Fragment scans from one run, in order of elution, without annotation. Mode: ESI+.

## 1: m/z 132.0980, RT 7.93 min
'86.0949': 100
'87.0989': 20
'132.1003': 36

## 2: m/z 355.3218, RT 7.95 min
'75.0252': 23
'77.0040': 16
'85.0942': 7
'89.0419': 8
'90.0420': 6
'95.0176': 36
'99.0626': 18
'111.0647': 15
'111.1183': 8
'117.0729': 21
'131.0845': 11
'135.0713': 9
'139.1495': 6
'147.0817': 12
'148.0817': 10
'150.0965': 6
'153.0959': 8
'167.1817': 16
'201.1668': 7
'225.1956': 6
'226.8084': 8
'246.2302': 7
'288.8860': 7
'292.8338': 11
'295.2822': 9
'310.1415': 9
'313.2920': 58
'314.3020': 10
'326.0707': 9
'331.3034': 100
'332.3098': 24
'333.2979': 10
'349.3032': 9
'350.3138': 10
'353.1875': 8
'355.3236': 19

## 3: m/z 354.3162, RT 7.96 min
'75.0250': 6
'77.0045': 7
'79.0239': 4
'95.0150': 13
'97.1004': 5
'99.0612': 4
'101.0367': 4
'107.0542': 5
'109.9656': 6
'115.0598': 4
'117.0724': 16
'121.0739': 7
'129.0700': 5
'131.0887': 4
'144.0368': 4
'146.1062': 5
'149.0959': 7
'152.9504': 4
'219.1803': 5
'257.2333': 4
'271.2472': 4
'272.1611': 5
'295.1655': 5
'296.2897': 6
'303.2747': 4
'310.2596': 4
'313.2979': 11
'314.2335': 4
'314.2872': 8
'330.3373': 6
'331.2322': 4
'331.3034': 100
'332.3046': 32
'332.8271': 4
'349.3108': 20
'354.3209': 53

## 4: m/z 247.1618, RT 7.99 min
'84.0588': 5
'124.0865': 100
'125.0707': 4
'125.0913': 22
'134.9759': 4
'148.0899': 8
'148.9936': 5
'162.9079': 6
'165.1108': 3
'189.1225': 7
'206.1362': 14
'212.1433': 6
'221.1499': 10
'245.1494': 6

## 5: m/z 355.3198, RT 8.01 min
'75.0251': 15
'76.0278': 6
'77.0041': 20
'95.0158': 15
'97.1034': 8
'99.0637': 4
'107.0536': 4
'110.0726': 4
'111.0602': 8
'113.0270': 10
'113.0740': 5
'117.0734': 28
'119.0726': 4
'121.0684': 5
'125.1332': 5
'127.0948': 8
'131.0884': 11
'132.0928': 6
'147.0832': 21
'149.0944': 5
'157.1046': 4
'163.1151': 7
'173.1276': 4
'182.1245': 5
'203.1924': 5
'213.1126': 5
'246.0332': 4
'267.2436': 4
'313.2934': 35
'331.3006': 100
'332.3036': 17
'333.2922': 8
'333.3309': 4
'344.0895': 4
'349.3190': 27
'353.2629': 5

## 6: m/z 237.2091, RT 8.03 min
'80.9475': 54
'106.0652': 28
'118.0753': 39
'119.0823': 30
'126.0522': 32
'133.0985': 61
'147.1155': 100
'148.1242': 32
'149.9346': 39
'201.1665': 37
'218.1884': 37
'219.1450': 34
'219.1738': 22
'235.2479': 26

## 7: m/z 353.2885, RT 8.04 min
'75.0254': 16
'77.0029': 7
'93.0369': 8
'95.0162': 17
'113.0422': 3
'127.0932': 4
'129.0710': 4
'131.0894': 3
'139.0807': 6
'147.1176': 3
'149.1002': 4
'153.0955': 3
'167.1221': 3
'177.1198': 4
'188.9911': 4
'193.0828': 4
'205.0783': 3
'215.1414': 4
'220.1853': 4
'235.1217': 4
'291.7783': 3
'313.2910': 7
'331.3011': 100
'332.3052': 8
'349.3117': 9

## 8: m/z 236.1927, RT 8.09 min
'105.0688': 31
'124.0865': 33
'133.1016': 100
'145.1199': 40
'150.1232': 37
'172.9741': 40
'203.1730': 33
'214.0050': 44

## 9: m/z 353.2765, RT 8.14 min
'75.0251': 37
'77.0033': 17
'80.9472': 8
'85.0456': 7
'95.0149': 26
'97.1018': 12
'101.0411': 7
'105.0352': 8
'113.0746': 16
'114.0748': 8
'117.0784': 10
'132.0511': 8
'133.0647': 8
'135.0684': 6
'140.1477': 7
'145.1030': 17
'203.1461': 8
'209.1129': 7
'247.2066': 7
'266.1330': 6
'312.8639': 7
'313.2977': 25
'316.1000': 6
'331.3042': 100
'332.2556': 6
'332.3111': 28
'335.3224': 10
'349.3169': 23

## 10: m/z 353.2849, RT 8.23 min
'75.0239': 7
'77.0061': 16
'85.0474': 14
'95.0167': 8
'99.0608': 7
'101.0400': 6
'105.0741': 6
'109.0962': 5
'117.0742': 23
'119.0545': 8
'127.0952': 5
'131.0884': 5
'139.0743': 7
'147.0823': 13
'155.8122': 10
'163.1134': 7
'181.0705': 6
'183.0650': 5
'193.1158': 4
'239.1777': 8
'265.2360': 6
'268.9803': 7
'288.2496': 6
'299.0881': 7
'313.1877': 6
'313.2899': 25
'314.2854': 8
'326.9132': 7
'331.1653': 8
'331.3017': 100
'332.2666': 6
'332.3051': 34
'349.3264': 16
'350.3239': 6
'351.1407': 8
'353.2850': 18

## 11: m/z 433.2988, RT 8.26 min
'80.9479': 13
'89.0602': 13
'153.0063': 11
'180.9802': 10
'181.0016': 12
'195.0008': 24
'196.9259': 5
'197.0126': 23
'197.0676': 10
'198.0084': 6
'210.9868': 11
'213.0043': 49
'214.0043': 7
'214.9890': 20
'230.0093': 14
'230.9734': 9
'232.0168': 14
'232.9966': 12
'233.9995': 8
'247.0079': 37
'249.0144': 11
'267.0791': 7
'268.0860': 6
'281.1101': 16
'284.0867': 7
'284.9041': 14
'301.1003': 12
'331.2633': 8
'362.8101': 11
'390.0165': 10
'415.2166': 6
'417.2602': 9
'431.2954': 6
'431.3671': 9
'433.2992': 100

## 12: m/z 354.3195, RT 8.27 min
'75.0254': 9
'77.0026': 7
'79.0204': 7
'87.0430': 4
'90.0473': 4
'95.0145': 15
'99.0645': 7
'117.0733': 9
'131.0879': 11
'147.0838': 11
'149.0962': 8
'163.0737': 4
'310.3108': 6
'313.2919': 14
'314.2917': 9
'316.1070': 4
'331.3032': 100
'332.3004': 25
'333.2982': 7
'338.3411': 4
'349.3089': 15
'350.3132': 4
'351.3199': 6
'352.1770': 4
'354.3176': 28

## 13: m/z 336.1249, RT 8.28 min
'89.0608': 9
'97.0662': 6
'111.1156': 7
'121.0327': 5
'134.0649': 8
'135.1150': 13
'205.1970': 7
'207.1149': 6
'226.2253': 6
'277.1841': 7
'293.2032': 6
'308.8987': 14
'317.1143': 8
'336.1201': 100

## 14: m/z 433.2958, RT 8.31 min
'90.9766': 7
'98.9826': 8
'116.9954': 15
'133.0875': 6
'137.0547': 6
'142.0722': 8
'156.1367': 6
'159.1190': 5
'179.0002': 7
'180.9542': 6
'181.9835': 7
'183.0007': 9
'193.0086': 5
'194.9901': 7
'196.9774': 8
'197.0115': 13
'198.9906': 12
'210.9762': 10
'211.9918': 5
'212.9890': 14
'214.0056': 13
'214.9886': 20
'228.9815': 6
'229.0022': 10
'229.0812': 7
'229.9961': 9
'231.0179': 6
'267.0880': 8
'281.1134': 6
'351.1904': 6
'352.1912': 5
'362.7406': 5
'430.3664': 7
'431.1901': 11
'431.3724': 10
'433.2965': 100

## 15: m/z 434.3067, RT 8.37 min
'98.9834': 100
'123.1195': 15
'135.0764': 26
'136.0314': 21
'164.9911': 25
'169.0378': 19
'179.0054': 53
'180.9823': 30
'191.0787': 27
'194.9954': 64
'196.9792': 21
'198.0171': 25
'198.9940': 24
'199.9944': 18
'210.9884': 16
'213.0102': 45
'214.0151': 42
'214.9825': 20
'215.0103': 30
'215.1063': 17
'215.9838': 14
'216.9879': 27
'217.0170': 16
'229.0040': 15
'230.0014': 21
'231.0191': 25
'233.9946': 17
'248.0082': 29
'263.0893': 13
'267.0881': 34
'281.1042': 47
'293.1776': 22
'296.2376': 20
'337.0497': 18
'409.2334': 23
'415.2053': 16

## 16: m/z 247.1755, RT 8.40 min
'99.1115': 5
'107.0621': 7
'124.0875': 100
'125.0915': 24
'126.0290': 4
'148.0842': 12
'206.1388': 18
'231.0395': 7

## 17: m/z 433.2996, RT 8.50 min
'90.9748': 6
'98.9818': 5
'151.0173': 6
'151.0949': 6
'164.9875': 5
'168.0325': 7
'171.0142': 5
'179.0088': 11
'181.0002': 5
'194.9954': 20
'196.0566': 7
'196.9730': 16
'197.0120': 26
'198.9921': 17
'201.9828': 5
'210.9919': 8
'213.0054': 22
'214.9868': 8
'229.0003': 25
'229.9948': 7
'231.0013': 5
'232.9965': 9
'247.0115': 26
'247.9974': 4
'249.0136': 5
'249.0399': 5
'254.0517': 5
'267.0900': 14
'281.1054': 11
'295.2262': 4
'299.0772': 6
'301.0966': 5
'351.1909': 7
'404.3712': 5
'431.2957': 6
'433.2984': 100

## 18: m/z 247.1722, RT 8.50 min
'83.0601': 3
'124.0337': 6
'124.0868': 100
'144.0814': 3
'148.0883': 9
'165.1134': 15
'189.1164': 4

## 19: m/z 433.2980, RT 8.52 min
'98.9687': 8
'98.9851': 19
'107.0842': 13
'119.0886': 14
'147.1198': 10
'164.9849': 9
'171.0597': 9
'178.9982': 14
'179.9974': 9
'180.9846': 12
'189.1285': 11
'190.9039': 8
'194.9949': 20
'197.0115': 40
'198.0150': 10
'198.9882': 13
'210.9821': 10
'213.0055': 64
'213.1193': 7
'214.0030': 7
'214.9872': 24
'215.9858': 9
'216.0150': 8
'216.9998': 14
'229.0021': 64
'229.9990': 14
'230.9913': 7
'232.1370': 8
'232.9998': 15
'246.9808': 7
'247.0134': 34
'281.1011': 15
'283.0656': 13
'377.2668': 8
'414.3036': 8
'433.3005': 100

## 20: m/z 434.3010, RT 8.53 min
'98.9814': 35
'116.9940': 9
'127.1364': 13
'164.9875': 9
'165.9881': 10
'177.1611': 12
'180.0009': 10
'180.9838': 9
'194.9965': 40
'195.9985': 16
'196.9708': 21
'197.0085': 76
'199.0085': 33
'199.9623': 10
'213.0061': 69
'214.9854': 18
'217.0042': 9
'217.9593': 9
'229.0037': 44
'231.0186': 12
'232.9810': 12
'233.9926': 11
'247.0079': 53
'265.1008': 15
'266.8380': 10
'267.0889': 38
'269.0863': 8
'281.0809': 10
'283.0818': 12
'297.0943': 9
'301.0882': 12
'321.0717': 15
'349.2010': 10
'351.2005': 9
'431.1780': 8
'434.2994': 100

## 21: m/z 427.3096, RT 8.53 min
'117.0952': 51
'201.1204': 74
'208.9050': 55
'239.0881': 38
'282.7056': 79
'313.8782': 60
'343.3341': 60
'402.7033': 57
'425.2110': 55
'425.3224': 89
'425.3752': 100
'425.4079': 60

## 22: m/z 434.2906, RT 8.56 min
'98.9825': 37
'123.1105': 21
'152.9998': 17
'164.9884': 13
'178.9969': 14
'180.9616': 11
'180.9805': 13
'194.9960': 49
'196.9761': 28
'197.0114': 100
'197.8526': 14
'198.0099': 19
'198.0530': 13
'198.9904': 35
'199.9960': 12
'200.9916': 10
'210.9855': 11
'211.9891': 15
'213.0071': 63
'213.9903': 12
'214.0127': 14
'214.9856': 35
'215.0202': 14
'219.1749': 12
'229.0004': 83
'230.9982': 30
'247.0127': 67
'252.2259': 11
'267.0988': 28
'268.0989': 11
'288.8206': 11
'349.1978': 11
'351.1961': 19
'357.1997': 13
'389.1046': 14
'432.2790': 11

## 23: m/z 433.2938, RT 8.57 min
'95.0791': 22
'98.9842': 22
'164.9799': 21
'178.9648': 23
'179.0009': 84
'180.9823': 12
'180.9971': 13
'190.8976': 13
'194.9954': 23
'196.9777': 23
'197.0123': 100
'198.0144': 17
'198.9927': 73
'212.0021': 15
'213.0063': 59
'214.0036': 12
'214.9857': 63
'215.0218': 27
'215.9918': 27
'216.9995': 36
'219.2227': 26
'221.9446': 15
'229.0009': 91
'230.0033': 18
'247.0092': 13
'267.0734': 15
'280.1439': 15
'281.1152': 16
'285.1069': 31
'297.0966': 25
'301.0890': 16
'321.1466': 16
'351.1797': 15
'365.1948': 16
'410.2198': 15
'431.2803': 17

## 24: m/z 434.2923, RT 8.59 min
'98.9822': 37
'108.0369': 13
'116.9982': 20
'151.0231': 17
'167.9875': 15
'179.0030': 41
'180.9833': 22
'191.9002': 13
'194.0857': 13
'194.9929': 92
'197.0134': 73
'198.9887': 28
'210.9950': 37
'213.0078': 100
'214.9926': 14
'215.0082': 19
'215.2315': 27
'216.9837': 16
'217.0052': 20
'227.2020': 15
'229.0045': 36
'229.9968': 14
'231.0272': 17
'232.9924': 16
'233.0195': 22
'247.0126': 51
'248.0115': 37
'248.9919': 19
'252.0480': 16
'252.8746': 16
'267.0897': 16
'268.0872': 16
'281.0895': 19
'282.1093': 16
'432.2984': 18
'434.2968': 64

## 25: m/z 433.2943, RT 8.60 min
'90.9740': 4
'98.9845': 29
'116.9927': 5
'164.9835': 5
'169.0424': 7
'179.0026': 6
'180.9794': 14
'183.9993': 4
'184.1260': 5
'194.9961': 23
'195.9976': 8
'196.9810': 4
'197.0132': 30
'198.0109': 8
'198.9886': 4
'200.0042': 6
'200.9891': 8
'205.0250': 5
'211.9846': 7
'213.0019': 12
'214.0107': 12
'214.9833': 10
'215.0236': 8
'216.2203': 6
'219.0371': 6
'219.9896': 4
'229.0026': 26
'232.9506': 5
'232.9944': 7
'247.0096': 17
'255.2427': 5
'264.0938': 5
'267.0876': 14
'301.0793': 4
'414.2823': 4
'433.2980': 100

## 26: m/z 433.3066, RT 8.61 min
'80.9448': 6
'98.9827': 18
'155.0103': 7
'164.9836': 5
'169.0366': 4
'179.0005': 15
'180.9787': 7
'182.9948': 14
'191.9038': 5
'194.9972': 13
'197.0120': 42
'198.9690': 5
'198.9926': 10
'203.0215': 7
'210.9929': 9
'213.0100': 28
'214.9841': 15
'217.0011': 4
'229.0009': 10
'230.0032': 22
'230.9780': 4
'231.0101': 13
'234.9977': 12
'247.0114': 7
'250.0011': 5
'267.0867': 4
'267.1675': 4
'281.1092': 5
'283.0815': 5
'302.0963': 5
'323.2260': 5
'331.2177': 4
'342.3307': 5
'397.1675': 7
'431.3491': 5
'433.3007': 100

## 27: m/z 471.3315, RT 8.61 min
'105.0689': 8
'109.0993': 8
'147.1202': 6
'154.0460': 5
'229.0042': 6
'284.8237': 12
'288.1982': 6
'300.2696': 6
'358.1688': 5
'408.8253': 6
'424.7518': 7
'434.2977': 6
'468.3445': 6
'469.3134': 5
'469.3744': 12
'471.3300': 100

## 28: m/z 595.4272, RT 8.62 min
'82.9428': 3
'87.0491': 6
'99.0819': 11
'115.0776': 4
'117.0947': 5
'148.0595': 3
'157.1261': 4
'169.0810': 4
'175.1385': 4
'181.9546': 4
'253.1920': 3
'259.1092': 3
'291.2231': 4
'301.1471': 3
'309.3303': 16
'310.3094': 100
'311.3157': 21
'327.3377': 26
'328.3401': 5
'338.3453': 4
'355.0667': 4
'367.8044': 3
'374.0831': 4
'377.1537': 3
'430.9011': 4
'433.2944': 6
'434.3033': 4
'588.2330': 4
'592.3594': 3
'593.4380': 4
'593.5949': 36
'595.4196': 5

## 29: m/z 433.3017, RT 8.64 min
'98.9841': 13
'100.9890': 5
'178.9976': 14
'180.9800': 4
'182.9859': 3
'190.9049': 5
'194.9959': 13
'196.9702': 8
'197.0094': 20
'198.0107': 6
'198.9923': 10
'210.9928': 9
'213.0086': 30
'214.9867': 19
'217.0022': 3
'223.0291': 6
'228.9986': 27
'232.9979': 12
'233.9007': 3
'234.9854': 3
'247.0108': 11
'249.0147': 6
'267.0879': 5
'267.1682': 3
'268.0923': 3
'270.2178': 3
'274.0856': 3
'283.0835': 9
'286.0689': 4
'297.2081': 5
'303.1032': 5
'351.1849': 4
'377.2256': 5
'431.2688': 3
'431.4179': 3
'433.3029': 100

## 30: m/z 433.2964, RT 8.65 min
'98.9834': 20
'163.9005': 5
'164.9831': 5
'165.9908': 7
'168.1591': 5
'180.9852': 6
'194.9971': 13
'195.9981': 11
'197.0130': 36
'197.9743': 6
'198.0148': 13
'198.9943': 20
'213.0034': 31
'214.9826': 17
'215.9818': 8
'224.1981': 6
'228.9978': 18
'229.9971': 8
'231.0099': 13
'233.0100': 5
'233.9971': 16
'234.9926': 5
'244.8437': 6
'247.0131': 17
'248.0052': 5
'260.8501': 5
'265.0632': 5
'267.0927': 12
'281.1051': 14
'283.0894': 9
'297.1060': 5
'315.1221': 8
'351.3327': 5
'389.7481': 6
'415.2602': 5
'433.3015': 100

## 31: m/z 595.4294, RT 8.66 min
'87.0422': 4
'99.0815': 9
'101.0976': 3
'112.0351': 4
'115.0765': 6
'117.0907': 17
'150.8597': 3
'157.1253': 8
'158.1224': 5
'173.9425': 3
'175.1238': 4
'191.1868': 4
'198.9925': 3
'208.9163': 4
'239.2015': 3
'256.3007': 5
'257.2419': 3
'262.9274': 3
'278.1990': 3
'297.0671': 4
'309.3245': 23
'310.0302': 3
'310.2054': 7
'310.3120': 100
'311.3147': 12
'327.3380': 25
'328.3528': 7
'338.3435': 15
'354.1198': 4
'357.0865': 3
'360.1913': 4
'433.3071': 4
'534.1559': 3
'544.2200': 4
'593.3737': 5
'593.5991': 44

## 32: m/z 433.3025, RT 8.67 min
'98.9849': 24
'164.9893': 4
'179.0016': 5
'180.9841': 5
'182.9832': 5
'194.9958': 18
'195.9977': 5
'196.9720': 5
'197.0113': 26
'198.0096': 5
'198.9905': 21
'199.9943': 4
'200.9878': 5
'211.9354': 5
'213.0027': 23
'214.0067': 5
'214.9904': 10
'215.0248': 3
'229.0006': 29
'230.0027': 12
'230.9984': 10
'232.0161': 5
'232.9887': 5
'233.9955': 7
'234.9914': 8
'247.0135': 12
'249.0764': 9
'265.0752': 4
'267.0878': 10
'281.1068': 4
'282.1082': 5
'283.0988': 5
'305.0770': 5
'352.1886': 6
'416.2545': 5
'433.2995': 100

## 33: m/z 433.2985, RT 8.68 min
'85.0990': 5
'98.9837': 9
'99.0840': 4
'135.0760': 4
'164.9919': 9
'177.0837': 4
'179.0012': 6
'183.0003': 4
'194.9960': 8
'196.9721': 14
'197.0113': 15
'197.9724': 5
'198.0172': 10
'199.9966': 10
'201.0914': 4
'210.9940': 8
'213.0050': 21
'213.0323': 5
'214.9900': 15
'217.0027': 11
'228.9596': 5
'228.9994': 28
'230.0086': 10
'231.0125': 6
'231.9279': 4
'232.9968': 5
'233.1457': 4
'247.0170': 9
'265.0208': 4
'267.1672': 4
'281.1108': 4
'282.1077': 7
'300.0728': 6
'349.2009': 5
'431.1438': 4
'433.2993': 100

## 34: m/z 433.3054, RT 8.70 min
'98.9855': 9
'116.9920': 4
'164.9635': 4
'164.9838': 4
'180.9738': 5
'194.9971': 18
'195.9993': 8
'197.0114': 45
'198.9924': 27
'201.0881': 4
'210.9917': 9
'211.9941': 6
'213.0072': 29
'214.9834': 29
'215.0134': 9
'223.0060': 4
'228.9782': 4
'229.0027': 5
'230.0019': 4
'230.9977': 11
'231.0263': 7
'231.1875': 4
'232.9984': 7
'247.0104': 9
'248.9226': 5
'248.9905': 3
'267.0918': 8
'281.1102': 17
'283.0772': 5
'297.8523': 5
'299.0687': 4
'365.7783': 4
'415.9821': 3
'423.4818': 6
'431.3157': 5
'433.2993': 100

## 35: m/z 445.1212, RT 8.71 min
'91.0551': 42
'92.0569': 21
'107.0855': 16
'117.0882': 19
'135.1215': 10
'149.0438': 34
'149.1308': 15
'162.9096': 12
'223.0573': 10
'225.0402': 22
'228.0218': 13
'232.1143': 14
'258.8901': 12
'297.1839': 13
'315.2995': 17
'343.0012': 13
'352.3109': 12
'355.2057': 16
'358.8002': 15
'359.0293': 52
'360.0067': 12
'361.0262': 15
'407.1699': 13
'416.2569': 11
'429.0910': 41
'429.1477': 21
'430.0840': 27
'443.3010': 36
'443.3398': 100

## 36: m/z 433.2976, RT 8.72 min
'98.9837': 12
'103.0727': 6
'135.1166': 5
'171.0216': 5
'179.0070': 15
'180.9655': 7
'180.9831': 9
'182.9919': 5
'183.0151': 5
'194.9971': 42
'196.9896': 7
'197.0144': 54
'198.9935': 17
'200.9467': 7
'200.9969': 8
'210.9870': 18
'212.9664': 6
'213.0047': 14
'214.0072': 12
'214.9853': 16
'215.0223': 6
'216.9873': 7
'229.0011': 60
'230.0035': 14
'231.0169': 12
'233.0038': 6
'235.1488': 8
'247.0150': 16
'267.0889': 18
'271.0677': 7
'283.0904': 7
'297.0971': 16
'327.1483': 8
'332.8126': 5
'349.2102': 6
'433.3009': 100

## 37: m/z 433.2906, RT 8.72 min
'98.9856': 20
'157.1250': 7
'167.0733': 7
'176.9917': 10
'179.0054': 35
'180.0052': 14
'180.9807': 18
'181.9803': 8
'197.0116': 27
'197.9392': 10
'198.0122': 7
'198.9905': 36
'199.9933': 14
'213.0035': 53
'214.9857': 24
'215.9833': 12
'216.9987': 22
'229.0035': 100
'229.9668': 8
'230.0044': 7
'231.0083': 16
'232.9968': 11
'236.2551': 7
'247.0133': 22
'249.0777': 8
'265.0849': 11
'267.0956': 22
'267.1733': 7
'269.0880': 8
'275.0519': 11
'281.1067': 16
'297.2008': 7
'301.0927': 8
'351.1811': 12
'431.2592': 14
'431.3459': 8

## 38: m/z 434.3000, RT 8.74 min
'98.9825': 26
'123.0803': 6
'164.9802': 17
'176.9879': 6
'180.0061': 8
'182.9945': 11
'184.9973': 7
'194.9991': 12
'196.9762': 6
'197.0110': 59
'198.0063': 8
'198.9889': 26
'210.9908': 20
'211.0180': 6
'212.9686': 7
'213.0078': 27
'214.0065': 17
'214.9878': 26
'215.9936': 8
'216.9987': 7
'218.9853': 8
'229.0033': 40
'231.0033': 16
'233.9999': 8
'247.0135': 32
'248.0132': 16
'267.0898': 25
'281.1016': 13
'283.0830': 8
'301.0977': 9
'311.2939': 12
'313.9679': 8
'351.8181': 8
'352.1959': 7
'405.0959': 8
'434.2981': 100

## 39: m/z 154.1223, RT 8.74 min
'96.0904': 6
'112.0721': 4
'112.0867': 5
'112.1095': 5
'154.1223': 100

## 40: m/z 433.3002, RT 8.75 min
'98.9816': 12
'164.9846': 10
'178.9747': 3
'180.0101': 3
'180.9819': 8
'182.9986': 3
'190.9023': 4
'194.9968': 17
'195.9984': 4
'196.9832': 4
'197.0103': 25
'198.0131': 6
'198.9910': 13
'200.9919': 3
'210.9995': 3
'213.0068': 29
'214.9887': 13
'215.9836': 3
'216.0080': 3
'217.0028': 5
'218.0074': 3
'229.0018': 20
'231.0107': 3
'232.9952': 9
'233.1888': 3
'247.0178': 17
'255.1902': 3
'263.0947': 3
'267.0902': 6
'281.1068': 7
'283.0811': 4
'290.0741': 3
'349.2128': 4
'352.1965': 4
'370.9306': 3
'433.2986': 100

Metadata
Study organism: Homo sapiens
MS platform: maXis
Study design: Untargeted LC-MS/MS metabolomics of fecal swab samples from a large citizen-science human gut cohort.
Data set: AmericanGut3K dataset
